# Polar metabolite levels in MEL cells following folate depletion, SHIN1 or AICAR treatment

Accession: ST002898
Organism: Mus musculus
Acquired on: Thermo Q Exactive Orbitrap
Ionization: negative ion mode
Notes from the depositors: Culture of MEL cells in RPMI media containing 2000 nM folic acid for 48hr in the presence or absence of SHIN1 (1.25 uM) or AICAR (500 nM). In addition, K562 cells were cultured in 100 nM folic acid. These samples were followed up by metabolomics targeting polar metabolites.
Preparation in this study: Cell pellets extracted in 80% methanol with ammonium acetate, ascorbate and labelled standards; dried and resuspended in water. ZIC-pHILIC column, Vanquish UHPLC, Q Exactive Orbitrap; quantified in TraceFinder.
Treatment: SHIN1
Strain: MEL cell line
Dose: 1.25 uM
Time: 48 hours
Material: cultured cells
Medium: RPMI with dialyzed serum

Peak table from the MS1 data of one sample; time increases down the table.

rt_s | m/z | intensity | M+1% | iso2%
736 | 281.248 | 6.4e4 | - | -
738 | 231.014 | 3.9e5 | - | -
738 | 360.970 | 3.1e5 | - | -
738 | 190.949 | 7.8e4 | - | -
738 | 316.067 | 7.7e4 | - | -
738 | 171.029 | 6.9e4 | - | -
740 | 360.057 | 9.6e5 | 12 | -
740 | 259.009 | 9.2e5 | 8 | -
740 | 371.974 | 5.3e5 | - | -
740 | 450.947 | 3.0e5 | 23 | -
740 | 215.019 | 1.8e5 | - | -
740 | 449.951 | 8.3e4 | - | -
743 | 668.167 | 6.8e4 | - | -
745 | 423.022 | 9.2e5 | - | -
745 | 351.037 | 2.9e5 | - | -
745 | 604.070 | 2.8e5 | 25 | -
745 | 249.025 | 1.2e5 | - | -
745 | 388.052 | 9.8e4 | - | -
745 | 301.531 | 6.5e4 | - | -
745 | 154.014 | 6.4e4 | - | -
745 | 398.025 | 6.3e4 | - | -
747 | 99.009 | 3.6e5 | - | -
747 | 368.999 | 3.6e5 | - | -
747 | 176.527 | 3.3e5 | 12 | -
747 | 402.011 | 3.0e5 | - | -
747 | 248.041 | 2.7e5 | - | -
747 | 376.042 | 2.3e5 | 37 | -
747 | 521.956 | 1.5e5 | 21 | -
747 | 204.051 | 8.1e4 | - | -
747 | 282.993 | 6.8e4 | - | -
747 | 261.473 | 6.2e4 | - | -
750 | 260.474 | 3.2e5 | 31 | -
750 | 361.041 | 3.1e5 | 12 | -
750 | 252.468 | 3.0e5 | - | -
750 | 291.035 | 2.7e5 | - | -
750 | 358.041 | 2.1e5 | 14 | -
750 | 525.926 | 9.9e4 | - | -
750 | 492.961 | 8.4e4 | - | -
750 | 286.057 | 7.6e4 | - | -
750 | 174.988 | 6.3e4 | - | -
